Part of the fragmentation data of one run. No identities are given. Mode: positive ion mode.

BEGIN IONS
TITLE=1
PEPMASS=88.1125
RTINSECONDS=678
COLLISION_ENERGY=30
56.0503 4
60.0818 3
69.0707 3
70.0657 100
72.9988 11
END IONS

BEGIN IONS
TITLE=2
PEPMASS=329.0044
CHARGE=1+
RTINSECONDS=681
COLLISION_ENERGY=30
57.0709 7
58.0660 3
59.0317 4
71.0863 5
73.0473 3
75.0266 15
85.0475 4
91.0577 4
93.0376 10
97.1017 4
98.9846 100
107.0534 3
111.1177 3
123.0804 3
131.0882 3
174.9931 11
176.9904 3
264.8755 4
END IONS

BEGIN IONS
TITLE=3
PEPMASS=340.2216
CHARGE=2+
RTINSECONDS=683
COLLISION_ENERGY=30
57.0346 5
59.0498 7
69.0708 4
72.0819 4
81.0708 4
85.0654 3
89.0605 4
98.0967 12
99.0807 5
113.0603 11
116.0711 16
124.1127 4
125.0968 9
142.1225 6
158.1173 100
159.1216 7
176.1294 11
193.1215 5
END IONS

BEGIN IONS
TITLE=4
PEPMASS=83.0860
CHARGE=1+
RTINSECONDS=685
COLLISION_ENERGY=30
53.0394 3
55.0552 100
56.0504 13
END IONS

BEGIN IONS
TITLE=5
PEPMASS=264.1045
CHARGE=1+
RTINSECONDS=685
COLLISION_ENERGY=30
57.0709 72
58.0660 98
61.9831 49
69.0707 88
71.0863 58
81.0707 98
83.0869 55
88.0763 63
109.1025 56
161.0464 43
175.9034 56
177.1290 100
208.8825 59
END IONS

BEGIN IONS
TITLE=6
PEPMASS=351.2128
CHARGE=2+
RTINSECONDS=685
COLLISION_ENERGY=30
58.0660 7
67.0552 6
72.0812 18
87.0443 11
98.0966 27
100.0770 6
101.0603 5
113.0600 20
116.0711 50
127.0365 7
158.1172 100
239.0898 12
308.8088 9
334.2146 6
351.2122 25
423.2360 12
544.3116 100
545.3144 29
END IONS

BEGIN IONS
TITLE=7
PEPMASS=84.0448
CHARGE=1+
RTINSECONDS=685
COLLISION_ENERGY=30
55.0552 45
56.0503 22
56.9656 4
70.0179 9
84.0448 100
END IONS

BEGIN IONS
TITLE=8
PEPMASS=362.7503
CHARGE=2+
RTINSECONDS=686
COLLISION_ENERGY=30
59.0502 9
70.4107 21
72.0818 12
97.0655 14
98.0967 18
99.0808 14
101.0603 12
107.0860 9
113.0603 15
116.1067 18
123.0804 15
125.0967 23
136.0610 10
142.1240 13
158.1172 100
159.1196 9
167.1069 12
202.1246 20
END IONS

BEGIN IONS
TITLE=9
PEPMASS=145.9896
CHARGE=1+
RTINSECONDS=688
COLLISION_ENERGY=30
59.0068 40
102.0817 51
113.9641 100
114.0923 42
137.0706 49
END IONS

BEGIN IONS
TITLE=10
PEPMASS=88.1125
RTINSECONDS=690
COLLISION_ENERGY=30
56.0505 5
60.0818 3
68.0504 3
70.0657 100
71.0692 3
72.0452 4
72.9988 10
END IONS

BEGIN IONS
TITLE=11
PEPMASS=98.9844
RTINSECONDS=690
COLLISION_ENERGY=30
55.0552 1
70.0657 1
71.0499 1
71.8802 1
83.0862 1
98.9846 100
END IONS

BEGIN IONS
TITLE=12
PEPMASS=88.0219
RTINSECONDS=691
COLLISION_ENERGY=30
56.0503 4
60.0818 2
69.0709 5
70.0657 100
71.0499 2
72.9989 8
END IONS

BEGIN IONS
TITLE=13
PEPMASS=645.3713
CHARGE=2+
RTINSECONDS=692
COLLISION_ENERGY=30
114.0554 12
120.0813 8
171.0751 6
186.0879 16
229.1544 100
230.1579 7
299.1344 12
370.1702 6
460.7562 7
465.7494 8
763.4605 10
801.4346 9
920.5218 15
948.5072 12
1033.5762 36
1034.5975 23
1061.5764 16
1062.5941 11
END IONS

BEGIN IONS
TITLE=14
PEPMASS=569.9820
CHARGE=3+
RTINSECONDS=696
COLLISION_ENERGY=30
120.0800 17
175.1183 41
184.0724 34
186.0879 33
324.1777 15
324.6876 14
432.2723 13
465.7493 14
550.2975 17
647.3506 100
648.3530 35
705.4123 26
705.9101 16
761.4238 12
789.9396 13
797.9598 29
798.4518 21
801.4560 14
END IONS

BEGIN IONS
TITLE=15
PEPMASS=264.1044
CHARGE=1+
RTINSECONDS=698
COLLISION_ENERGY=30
57.0705 82
58.0660 100
59.9531 39
66.9366 47
81.0701 51
109.1015 43
123.0817 56
135.1176 46
140.1284 42
159.1158 54
177.1268 92
240.9377 51
254.8882 46
260.8977 42
END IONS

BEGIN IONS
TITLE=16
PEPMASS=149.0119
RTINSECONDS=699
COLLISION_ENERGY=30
60.9927 15
70.9240 15
84.9605 100
105.9629 19
111.0233 16
121.0077 15
END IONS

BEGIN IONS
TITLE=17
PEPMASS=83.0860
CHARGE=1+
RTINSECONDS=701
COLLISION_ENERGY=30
55.0552 100
56.0503 12
73.6617 2
END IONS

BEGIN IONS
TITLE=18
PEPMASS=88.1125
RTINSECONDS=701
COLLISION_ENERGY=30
56.0502 4
60.0818 3
68.0504 3
69.0707 3
70.0662 100
71.0692 2
72.0452 3
72.9988 10
END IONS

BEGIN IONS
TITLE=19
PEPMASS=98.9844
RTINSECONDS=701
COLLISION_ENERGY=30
55.0552 1
56.0503 1
70.0657 1
71.0499 1
80.9746 1
83.0862 1
98.9846 100
END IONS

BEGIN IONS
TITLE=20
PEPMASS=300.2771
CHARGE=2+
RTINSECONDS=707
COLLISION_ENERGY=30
57.0709 3
58.0661 100
59.0696 3
133.0866 3
140.1441 66
141.1469 7
254.8451 6
263.7343 23
264.2351 9
272.8567 10
300.2762 28
321.2749 6
347.2885 6
348.2852 8
460.4104 63
461.4150 20
486.4254 22
487.4334 9
END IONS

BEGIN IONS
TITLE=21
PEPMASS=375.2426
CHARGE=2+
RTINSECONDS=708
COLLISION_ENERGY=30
57.0709 5
58.0660 7
72.0818 4
83.0496 61
88.0763 3
97.0654 4
98.0967 5
113.0603 5
115.0753 5
116.1078 10
127.0760 6
140.1438 6
158.1171 47
159.1215 3
291.1700 9
300.1725 3
356.2357 3
375.2476 100
END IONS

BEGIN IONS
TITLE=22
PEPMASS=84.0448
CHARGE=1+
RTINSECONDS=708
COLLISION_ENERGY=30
55.0552 41
56.0503 20
84.0448 100
END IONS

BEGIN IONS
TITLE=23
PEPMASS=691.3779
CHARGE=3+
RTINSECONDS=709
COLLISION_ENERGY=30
166.0860 69
186.0879 34
200.0691 48
221.0924 61
228.1346 49
230.1513 36
246.0772 100
263.1018 97
280.1292 58
325.1876 45
396.2262 62
414.2306 72
513.3025 62
593.3281 36
677.3829 40
739.3763 35
828.4596 46
829.4783 32
END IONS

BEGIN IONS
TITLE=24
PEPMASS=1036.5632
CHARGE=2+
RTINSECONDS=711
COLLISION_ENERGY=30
228.1346 42
230.1513 49
263.1017 22
280.1292 31
299.1736 29
325.1866 68
343.2002 23
396.2250 67
414.2390 100
501.2853 23
513.3025 44
514.3077 23
616.3184 31
715.3969 38
828.4596 20
852.4673 25
965.5509 20
1168.6459 20
END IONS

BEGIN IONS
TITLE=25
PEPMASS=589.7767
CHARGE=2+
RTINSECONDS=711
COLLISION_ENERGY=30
86.0970 63
87.0559 11
114.0550 17
132.1019 16
136.0759 34
159.0911 100
186.0879 12
216.1143 23
229.1183 15
244.1079 23
298.1408 11
329.1614 12
344.1489 11
349.1507 24
357.1558 13
358.1495 16
471.2021 13
542.2354 29
END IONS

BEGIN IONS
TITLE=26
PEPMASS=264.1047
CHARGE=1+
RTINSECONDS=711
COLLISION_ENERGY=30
57.0705 54
58.0660 87
69.0707 47
71.0738 100
84.9605 45
95.0863 58
109.1015 61
121.1011 69
123.0804 68
169.0850 47
177.1290 84
208.8825 79
217.9522 42
226.8945 76
240.9377 70
242.1769 52
247.1824 45
254.8882 41
END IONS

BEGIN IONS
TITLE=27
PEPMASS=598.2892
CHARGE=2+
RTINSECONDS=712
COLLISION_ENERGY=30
86.0971 69
99.5417 14
114.0554 30
136.0760 27
147.3127 15
159.0910 100
241.0726 18
244.1079 32
280.1292 16
298.1408 19
349.1499 31
372.1573 14
447.7643 18
460.4749 15
471.1924 17
542.2331 28
550.9348 16
809.3251 18
END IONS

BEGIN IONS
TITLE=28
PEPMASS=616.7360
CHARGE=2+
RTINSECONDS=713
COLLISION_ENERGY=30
86.0971 100
114.0554 18
130.0650 22
136.0760 18
159.0910 27
298.5807 24
317.4047 15
357.1110 15
366.1171 30
413.6570 19
422.6584 61
423.1616 30
428.1088 28
436.1598 15
458.1781 41
458.6808 15
542.2451 15
812.5887 14
END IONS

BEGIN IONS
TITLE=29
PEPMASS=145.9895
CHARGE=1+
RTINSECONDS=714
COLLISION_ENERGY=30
52.2544 42
71.4767 100
81.1178 43
113.6337 49
118.9683 54
123.2529 42
END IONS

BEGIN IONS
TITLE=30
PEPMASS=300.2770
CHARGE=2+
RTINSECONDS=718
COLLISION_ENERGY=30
57.0709 3
58.0660 100
59.0696 3
71.0835 3
89.0605 4
140.1440 66
141.1470 7
254.8461 9
263.7340 19
264.2347 6
272.8564 16
300.2803 29
321.2735 6
348.2873 6
460.4100 56
461.4143 15
486.4250 20
487.4323 8
END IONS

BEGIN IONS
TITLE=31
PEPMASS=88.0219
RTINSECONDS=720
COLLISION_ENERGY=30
56.0502 4
60.0818 3
68.0504 4
69.0707 3
70.0657 100
72.9988 11
END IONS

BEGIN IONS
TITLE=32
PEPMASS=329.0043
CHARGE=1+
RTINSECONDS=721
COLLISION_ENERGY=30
57.0705 4
59.0322 3
61.0112 3
71.0863 5
75.0266 13
77.0423 2
83.0862 3
85.0475 3
91.0577 5
93.0377 8
97.1017 3
98.9846 100
105.0737 2
111.1166 2
117.0726 2
174.9931 7
176.9882 4
264.8714 5
END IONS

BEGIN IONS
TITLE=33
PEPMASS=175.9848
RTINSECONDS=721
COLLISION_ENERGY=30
72.9379 7
74.9387 4
84.9604 6
88.0221 100
89.0256 4
98.9600 4
113.9640 7
114.9571 36
115.9643 21
116.9717 14
117.9800 26
130.0326 90
131.0359 5
132.9671 13
133.9749 4
142.9619 4
143.9586 7
161.9689 8
END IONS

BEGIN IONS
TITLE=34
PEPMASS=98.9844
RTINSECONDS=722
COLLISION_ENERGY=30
55.0552 1
58.0660 1
70.0657 1
71.0499 1
71.9010 1
80.9739 1
83.0862 1
98.9846 100
END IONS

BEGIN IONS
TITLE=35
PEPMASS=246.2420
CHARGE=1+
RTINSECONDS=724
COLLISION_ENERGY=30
57.0709 1
58.0660 2
88.0763 3
97.0655 1
99.0808 1
100.0761 2
106.0861 2
115.0753 2
123.0804 1
147.1161 1
153.9220 1
163.0004 1
169.0850 2
183.9138 1
217.9522 1
226.8945 1
228.2328 2
246.2416 100
END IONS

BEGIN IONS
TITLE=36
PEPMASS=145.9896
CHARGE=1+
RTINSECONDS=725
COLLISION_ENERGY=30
84.0148 76
113.9641 76
117.9595 100
END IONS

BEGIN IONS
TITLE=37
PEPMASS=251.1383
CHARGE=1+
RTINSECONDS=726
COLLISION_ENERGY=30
59.0498 2
70.0143 6
98.9845 13
141.0009 2
163.1109 100
164.1152 5
191.1786 2
219.0486 6
END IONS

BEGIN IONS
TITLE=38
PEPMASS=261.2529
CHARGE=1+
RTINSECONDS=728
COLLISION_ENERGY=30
57.0709 58
58.0660 32
73.0402 40
81.0707 45
83.0862 71
95.0863 35
97.0655 37
131.0854 56
133.1012 40
145.0779 34
161.1317 37
163.1485 90
179.1176 59
181.1584 100
198.1849 52
201.1633 39
242.1947 60
243.2133 44
END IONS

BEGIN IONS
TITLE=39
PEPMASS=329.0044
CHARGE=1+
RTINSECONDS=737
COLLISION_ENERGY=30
57.0709 7
58.0660 3
59.0322 5
61.0112 4
71.0863 6
73.0479 3
75.0271 13
83.0862 3
91.0577 5
93.0376 9
97.1017 3
98.9846 100
103.0580 3
107.0523 3
117.0738 3
174.9931 8
176.9904 5
264.8755 3
END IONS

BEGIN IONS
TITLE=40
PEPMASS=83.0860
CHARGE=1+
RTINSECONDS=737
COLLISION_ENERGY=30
50.9788 3
53.0394 4
55.0552 100
56.0503 13
END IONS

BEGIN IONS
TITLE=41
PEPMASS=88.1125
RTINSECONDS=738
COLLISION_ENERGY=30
56.0502 3
60.0818 3
68.0504 2
70.0662 100
72.9988 8
END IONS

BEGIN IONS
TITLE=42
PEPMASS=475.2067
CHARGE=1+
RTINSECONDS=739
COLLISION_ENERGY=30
57.0345 2
59.0502 23
89.0605 5
97.0655 2
99.0808 3
101.0603 3
117.0918 2
134.0971 2
136.0399 4
148.0390 13
150.0919 3
164.0356 2
194.0818 69
195.0860 5
206.0818 100
207.0846 7
END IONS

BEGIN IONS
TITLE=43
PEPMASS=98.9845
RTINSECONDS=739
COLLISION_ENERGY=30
55.0552 1
56.9431 1
71.0499 1
83.0862 1
98.9846 100
END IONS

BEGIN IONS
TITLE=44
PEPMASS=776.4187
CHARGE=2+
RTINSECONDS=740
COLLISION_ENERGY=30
120.0806 65
183.1501 98
186.0879 32
188.1024 28
211.1434 74
281.1145 48
370.1702 25
491.2515 35
508.7882 23
509.2893 29
565.8379 29
566.3361 41
622.3705 24
920.5217 28
1033.5985 100
1034.6107 45
1061.5764 52
1062.5941 37
END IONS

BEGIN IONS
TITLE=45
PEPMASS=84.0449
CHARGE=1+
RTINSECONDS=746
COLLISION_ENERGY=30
55.0552 39
56.0503 23
71.9531 3
84.0448 100
END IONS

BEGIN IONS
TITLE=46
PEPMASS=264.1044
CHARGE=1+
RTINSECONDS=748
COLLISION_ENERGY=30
57.0705 2
58.0660 3
80.9483 3
81.0707 3
84.9605 3
95.0863 4
107.0870 3
109.1015 3
123.0804 3
133.1012 3
175.1117 6
177.1290 5
203.1424 3
208.8854 3
217.9522 3
235.1317 100
236.1370 8
240.9377 3
END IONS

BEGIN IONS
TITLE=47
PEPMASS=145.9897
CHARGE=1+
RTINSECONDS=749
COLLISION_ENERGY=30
62.6437 33
71.0857 100
83.6864 48
85.7707 34
87.4625 34
93.6105 33
97.4868 33
102.6978 33
113.2132 38
113.9641 63
118.9683 63
139.5763 35
END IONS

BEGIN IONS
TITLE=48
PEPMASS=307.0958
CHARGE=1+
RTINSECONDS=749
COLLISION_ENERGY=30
121.0290 100
122.0330 4
213.0555 38
235.1318 65
236.1370 3
307.0970 84
END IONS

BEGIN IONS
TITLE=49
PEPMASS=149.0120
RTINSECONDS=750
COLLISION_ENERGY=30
84.9606 100
105.9629 19
121.0291 19
END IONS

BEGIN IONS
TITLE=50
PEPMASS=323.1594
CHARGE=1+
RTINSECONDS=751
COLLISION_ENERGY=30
57.0709 4
85.1018 2
175.1121 4
179.0699 2
218.8706 2
235.1316 100
236.1366 7
266.9937 2
END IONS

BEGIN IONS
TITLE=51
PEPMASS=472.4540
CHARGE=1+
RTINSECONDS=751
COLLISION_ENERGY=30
59.0502 36
69.9357 35
88.0771 37
121.1011 37
132.0832 34
234.9712 38
247.7288 34
318.7930 100
330.2061 39
336.8025 83
381.7988 43
END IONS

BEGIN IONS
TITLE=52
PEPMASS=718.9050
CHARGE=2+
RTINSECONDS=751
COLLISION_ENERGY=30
120.0813 20
183.1493 100
186.0879 27
188.1024 24
211.1451 68
279.1711 20
370.1702 16
376.2230 36
509.2893 28
565.8252 44
622.3705 21
801.4345 16
920.5217 29
948.5071 35
1033.5836 82
1034.5920 59
1061.6024 57
1062.5941 19
END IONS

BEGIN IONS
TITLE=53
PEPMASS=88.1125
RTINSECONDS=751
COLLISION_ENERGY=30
56.0502 4
60.0818 4
70.0657 100
72.9987 9
END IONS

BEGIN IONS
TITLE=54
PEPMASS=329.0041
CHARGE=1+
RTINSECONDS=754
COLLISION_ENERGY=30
57.0709 8
59.0317 3
61.0112 4
71.0863 4
73.0479 3
75.0270 13
77.0423 3
83.0862 3
91.0577 5
93.0376 9
97.1017 4
98.9845 100
105.0737 3
117.0738 3
174.9930 7
176.9904 5
264.8714 4
283.1823 3
END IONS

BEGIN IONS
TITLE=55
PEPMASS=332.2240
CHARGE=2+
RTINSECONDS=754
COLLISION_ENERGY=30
57.0346 10
59.0498 6
69.0708 12
71.0863 5
83.0862 7
88.0763 7
98.0967 12
98.9846 6
109.1013 12
113.0605 14
116.0710 18
117.0738 8
126.1275 28
131.0882 6
158.1173 100
159.1199 9
176.1271 7
223.0636 6
END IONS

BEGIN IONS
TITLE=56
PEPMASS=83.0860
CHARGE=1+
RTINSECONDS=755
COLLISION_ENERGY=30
53.0398 3
55.0552 100
56.0503 14
END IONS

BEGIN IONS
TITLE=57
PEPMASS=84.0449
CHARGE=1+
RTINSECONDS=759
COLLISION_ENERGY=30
55.0552 39
56.0503 22
56.9660 2
84.0448 100
END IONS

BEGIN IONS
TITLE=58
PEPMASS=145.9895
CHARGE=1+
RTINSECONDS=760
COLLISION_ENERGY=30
60.5751 31
70.2619 100
97.7346 54
113.9641 62
115.8626 41
118.9671 46
END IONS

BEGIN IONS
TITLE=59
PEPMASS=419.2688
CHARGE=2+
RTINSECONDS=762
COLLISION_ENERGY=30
59.0502 7
71.0863 24
72.0817 4
83.0496 100
84.0534 4
85.1017 13
89.0605 7
98.0967 8
113.0601 4
115.0753 5
116.0710 13
127.0758 8
149.0232 19
158.1173 76
159.1216 5
398.2552 4
416.2642 9
END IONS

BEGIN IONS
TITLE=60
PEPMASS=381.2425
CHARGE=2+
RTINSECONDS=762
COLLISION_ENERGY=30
57.0709 4
71.0863 4
72.0817 5
83.0496 100
84.0534 4
85.1018 3
87.0451 2
89.0604 2
98.0967 7
113.0602 4
115.0754 5
116.1077 18
117.0735 3
127.0758 8
158.1172 64
159.1216 5
398.2542 3
END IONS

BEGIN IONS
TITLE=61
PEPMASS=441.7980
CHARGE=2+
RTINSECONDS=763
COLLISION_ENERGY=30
62.9907 23
77.0064 14
81.0009 8
83.0495 38
95.0167 21
96.9957 10
98.0967 12
109.0323 9
111.0110 18
113.0603 6
116.1077 25
127.0759 7
140.1441 8
151.0786 7
158.1172 100
159.1215 10
175.1160 19
371.3348 8
END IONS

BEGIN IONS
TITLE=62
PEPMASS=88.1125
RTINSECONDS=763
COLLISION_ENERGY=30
56.0502 4
60.0816 4
68.0504 3
69.0707 2
70.0662 100
72.0452 3
72.9987 10
END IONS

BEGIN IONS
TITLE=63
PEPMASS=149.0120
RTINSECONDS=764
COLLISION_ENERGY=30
84.9604 100
111.0233 12
END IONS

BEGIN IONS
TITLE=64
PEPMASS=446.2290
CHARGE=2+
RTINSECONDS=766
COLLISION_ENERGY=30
70.4724 26
83.0496 100
85.1018 12
88.0763 12
95.0160 13
96.9957 12
97.7346 12
98.0967 25
109.0658 12
115.0753 14
123.0804 18
127.0759 18
158.1175 54
175.1139 13
243.1018 13
372.3412 18
387.0891 17
411.1587 50
END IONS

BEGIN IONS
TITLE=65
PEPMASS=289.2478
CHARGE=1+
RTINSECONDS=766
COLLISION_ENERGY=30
57.0709 2
58.0660 2
119.0852 9
135.1176 2
163.1485 4
169.0871 2
180.1750 4
198.1849 3
208.1716 4
226.1798 100
227.1828 7
245.1749 2
END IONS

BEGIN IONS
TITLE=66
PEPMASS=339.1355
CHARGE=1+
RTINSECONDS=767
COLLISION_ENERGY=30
57.0710 5
69.0707 3
71.0863 4
75.0265 2
83.0862 6
85.1018 3
95.0863 3
97.1017 3
111.1177 2
121.1011 2
297.1133 2
298.1114 100
299.1139 6
303.3043 2
316.1216 72
317.1206 5
324.8932 5
330.1372 16
END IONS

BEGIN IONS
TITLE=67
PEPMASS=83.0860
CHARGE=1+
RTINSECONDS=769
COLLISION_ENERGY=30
55.0552 100
56.0503 13
68.8860 3
END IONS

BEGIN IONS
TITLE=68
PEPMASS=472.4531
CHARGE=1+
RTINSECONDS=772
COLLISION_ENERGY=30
79.0550 57
116.1055 52
123.0804 63
318.7930 100
336.8025 73
END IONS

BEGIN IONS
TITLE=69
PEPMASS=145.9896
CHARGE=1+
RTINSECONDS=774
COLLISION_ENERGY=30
57.1266 43
70.9353 83
72.9379 54
118.9683 100
END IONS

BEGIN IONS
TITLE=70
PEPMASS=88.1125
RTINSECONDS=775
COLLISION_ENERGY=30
56.0502 3
60.0814 4
69.0707 3
70.0657 100
72.9989 8
END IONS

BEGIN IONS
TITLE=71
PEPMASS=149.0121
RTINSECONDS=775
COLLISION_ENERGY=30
84.9604 100
105.9629 20
121.0279 19
END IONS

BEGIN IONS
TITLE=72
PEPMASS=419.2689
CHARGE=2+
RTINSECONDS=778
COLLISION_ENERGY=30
59.0502 3
71.0862 9
72.0816 4
81.0706 2
83.0502 100
84.0533 4
85.1016 5
89.0603 2
98.0965 8
99.0807 3
113.0601 5
115.0751 5
116.1076 14
127.0757 5
142.1222 3
149.0231 7
158.1172 74
159.1214 5
END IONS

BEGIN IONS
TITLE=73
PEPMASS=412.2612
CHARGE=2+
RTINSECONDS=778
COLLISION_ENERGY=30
71.0863 5
77.0063 3
83.0496 100
84.0812 5
85.1018 3
87.0450 3
95.0169 3
102.0552 8
115.0753 6
117.0737 4
127.0758 4
133.0678 4
142.1224 6
144.1017 41
299.2780 5
317.2872 4
380.2411 3
398.2561 3
END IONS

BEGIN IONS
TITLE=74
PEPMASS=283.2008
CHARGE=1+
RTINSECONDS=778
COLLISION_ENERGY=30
57.0710 15
69.0707 10
71.0863 11
73.0403 24
81.0707 11
83.0862 15
95.0862 18
107.0858 12
109.1015 22
121.1010 24
123.1168 14
135.1176 19
165.1633 23
177.1646 59
223.1679 10
237.1971 11
250.1765 9
283.2004 100
END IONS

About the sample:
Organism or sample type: Homo sapiens
Acquired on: Agilent 6545 QTOF
Sample: genotype: KDM2B knockdown (shKDM2B); strain: MDA-MB-231; material: breast cancer cells; extract: 80% methanol; chromatography: Reversed phase; Agilent InfityLab Poroshell 120 SB-C18 (100 x 2.1mm, 2.7um)
Title: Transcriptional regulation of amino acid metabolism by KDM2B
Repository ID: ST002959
